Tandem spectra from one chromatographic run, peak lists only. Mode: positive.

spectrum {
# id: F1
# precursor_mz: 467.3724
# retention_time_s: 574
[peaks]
m/z: 182.1593 Int.: 67.77
m/z: 215.1823 Int.: 96.00
m/z: 219.1332 Int.: 89.26
m/z: 219.2081 Int.: 66.46
m/z: 225.1560 Int.: 67.09
m/z: 251.1582 Int.: 75.15
m/z: 299.0620 Int.: 69.14
m/z: 312.2737 Int.: 78.52
m/z: 372.0842 Int.: 72.46
m/z: 408.3265 Int.: 72.46
m/z: 419.3170 Int.: 64.45
m/z: 437.3436 Int.: 72.46
m/z: 437.4128 Int.: 65.09
m/z: 451.3386 Int.: 100.00
}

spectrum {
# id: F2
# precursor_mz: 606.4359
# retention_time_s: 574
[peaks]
m/z: 258.1505 Int.: 4.66
m/z: 276.1595 Int.: 34.52
m/z: 304.1555 Int.: 25.37
m/z: 305.1541 Int.: 5.81
m/z: 322.1651 Int.: 100.00
m/z: 323.1684 Int.: 17.70
m/z: 388.2835 Int.: 4.02
m/z: 434.2894 Int.: 19.96
m/z: 435.2924 Int.: 7.73
m/z: 546.4127 Int.: 7.78
m/z: 606.4371 Int.: 7.10
}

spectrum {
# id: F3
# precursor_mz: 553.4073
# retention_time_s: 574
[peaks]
m/z: 189.1360 Int.: 5.58
m/z: 209.1136 Int.: 9.03
m/z: 241.1410 Int.: 20.42
m/z: 243.1577 Int.: 7.40
m/z: 282.2809 Int.: 11.89
m/z: 297.1660 Int.: 22.01
m/z: 298.1725 Int.: 5.44
m/z: 299.0632 Int.: 5.63
m/z: 313.2741 Int.: 15.93
m/z: 327.2829 Int.: 6.03
m/z: 550.6302 Int.: 10.03
m/z: 551.4005 Int.: 11.57
m/z: 551.6411 Int.: 8.80
m/z: 553.4067 Int.: 100.00
}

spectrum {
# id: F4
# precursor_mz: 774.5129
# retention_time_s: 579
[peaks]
m/z: 184.0731 Int.: 72.31
m/z: 185.0776 Int.: 5.26
m/z: 295.1171 Int.: 4.83
m/z: 297.1325 Int.: 3.55
m/z: 334.1641 Int.: 13.65
m/z: 335.1687 Int.: 4.26
m/z: 408.2366 Int.: 3.67
m/z: 662.3856 Int.: 4.61
m/z: 712.4745 Int.: 5.06
m/z: 714.4966 Int.: 13.89
m/z: 715.4915 Int.: 5.24
m/z: 758.5740 Int.: 8.31
m/z: 772.4927 Int.: 13.13
m/z: 774.5102 Int.: 100.00
}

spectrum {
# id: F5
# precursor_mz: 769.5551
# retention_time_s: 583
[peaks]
m/z: 260.1698 Int.: 7.80
m/z: 270.1495 Int.: 9.47
m/z: 272.1581 Int.: 6.23
m/z: 288.1597 Int.: 15.04
m/z: 306.1709 Int.: 18.55
m/z: 316.1512 Int.: 11.85
m/z: 332.1497 Int.: 10.23
m/z: 334.1633 Int.: 100.00
m/z: 335.1712 Int.: 7.39
m/z: 352.1752 Int.: 56.15
m/z: 390.2347 Int.: 6.04
m/z: 408.2398 Int.: 12.47
m/z: 421.2570 Int.: 7.39
m/z: 712.4731 Int.: 6.20
}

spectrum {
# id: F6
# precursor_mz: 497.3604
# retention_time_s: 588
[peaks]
m/z: 233.0517 Int.: 21.45
m/z: 255.1765 Int.: 18.48
m/z: 436.3163 Int.: 32.15
m/z: 437.3430 Int.: 20.34
m/z: 440.3989 Int.: 23.66
m/z: 449.3477 Int.: 20.89
m/z: 466.3383 Int.: 50.29
m/z: 467.3329 Int.: 32.35
m/z: 467.3679 Int.: 31.79
m/z: 480.4032 Int.: 22.74
m/z: 481.3610 Int.: 38.62
m/z: 494.3635 Int.: 52.69
m/z: 495.3660 Int.: 20.34
m/z: 497.3638 Int.: 100.00
}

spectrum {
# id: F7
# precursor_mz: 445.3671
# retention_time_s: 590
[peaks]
m/z: 177.0516 Int.: 15.49
m/z: 189.0897 Int.: 20.02
m/z: 191.1035 Int.: 17.36
m/z: 193.1224 Int.: 12.27
m/z: 204.1090 Int.: 12.27
m/z: 205.0835 Int.: 17.43
m/z: 219.1420 Int.: 15.33
m/z: 235.2392 Int.: 13.40
m/z: 287.2750 Int.: 27.76
m/z: 319.3003 Int.: 78.27
m/z: 377.3125 Int.: 12.43
m/z: 385.3514 Int.: 13.64
m/z: 393.3528 Int.: 21.39
m/z: 445.3642 Int.: 100.00
}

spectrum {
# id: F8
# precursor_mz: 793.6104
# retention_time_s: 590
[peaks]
m/z: 173.1359 Int.: 23.14
m/z: 184.0756 Int.: 22.91
m/z: 187.1064 Int.: 19.86
m/z: 197.0801 Int.: 100.00
m/z: 215.1795 Int.: 25.49
m/z: 217.1035 Int.: 19.97
m/z: 264.1221 Int.: 21.03
m/z: 272.1649 Int.: 18.69
m/z: 313.2708 Int.: 18.80
m/z: 426.2413 Int.: 21.26
m/z: 619.4847 Int.: 20.32
m/z: 789.5428 Int.: 19.63
m/z: 790.5596 Int.: 19.97
m/z: 791.4980 Int.: 30.44
}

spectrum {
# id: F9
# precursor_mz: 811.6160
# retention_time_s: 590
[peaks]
m/z: 184.0743 Int.: 100.00
m/z: 197.0802 Int.: 36.18
m/z: 201.1644 Int.: 10.00
m/z: 217.1929 Int.: 10.34
m/z: 260.2430 Int.: 9.95
m/z: 296.2538 Int.: 8.42
m/z: 334.1678 Int.: 9.72
m/z: 362.1678 Int.: 16.74
m/z: 563.3729 Int.: 9.23
m/z: 634.5765 Int.: 75.88
m/z: 635.5800 Int.: 23.33
m/z: 780.5491 Int.: 19.43
m/z: 808.5976 Int.: 19.48
m/z: 809.5842 Int.: 25.88
}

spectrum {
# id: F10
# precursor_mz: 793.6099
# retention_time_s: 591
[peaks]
m/z: 187.1495 Int.: 14.73
m/z: 197.0810 Int.: 100.00
m/z: 224.0758 Int.: 13.26
m/z: 331.1629 Int.: 14.44
m/z: 341.3086 Int.: 13.45
m/z: 362.1545 Int.: 13.75
m/z: 495.4069 Int.: 29.37
m/z: 618.5182 Int.: 19.29
m/z: 650.5021 Int.: 15.82
m/z: 789.5728 Int.: 13.55
m/z: 790.5338 Int.: 21.96
m/z: 791.5224 Int.: 23.65
m/z: 791.5749 Int.: 14.25
m/z: 793.6110 Int.: 52.15
}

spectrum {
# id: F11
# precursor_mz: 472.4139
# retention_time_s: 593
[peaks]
m/z: 182.1611 Int.: 67.01
m/z: 199.1673 Int.: 100.00
m/z: 209.0779 Int.: 96.25
m/z: 215.1819 Int.: 73.62
m/z: 228.0510 Int.: 79.28
m/z: 232.0962 Int.: 66.05
m/z: 240.1850 Int.: 83.03
m/z: 243.1519 Int.: 81.12
m/z: 247.1354 Int.: 90.59
m/z: 315.3079 Int.: 71.71
m/z: 336.3349 Int.: 81.12
m/z: 353.3741 Int.: 68.88
m/z: 362.2365 Int.: 67.93
m/z: 440.3544 Int.: 74.54
}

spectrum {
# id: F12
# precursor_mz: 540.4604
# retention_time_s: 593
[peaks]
m/z: 197.1526 Int.: 18.02
m/z: 240.2289 Int.: 18.41
m/z: 262.2488 Int.: 24.61
m/z: 278.2452 Int.: 22.49
m/z: 282.2780 Int.: 39.92
m/z: 365.1641 Int.: 20.35
m/z: 381.2130 Int.: 21.90
m/z: 472.3974 Int.: 18.02
m/z: 504.4628 Int.: 24.61
m/z: 511.3707 Int.: 17.64
m/z: 522.4558 Int.: 89.75
m/z: 523.4591 Int.: 36.43
m/z: 537.4248 Int.: 21.70
m/z: 540.4545 Int.: 100.00
}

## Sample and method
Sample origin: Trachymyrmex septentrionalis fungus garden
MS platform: maXis
This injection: extract: dichloromethane/methanol; method: C18 reversed phase, ESI, maXis Q-TOF; material: fungus garden
Title: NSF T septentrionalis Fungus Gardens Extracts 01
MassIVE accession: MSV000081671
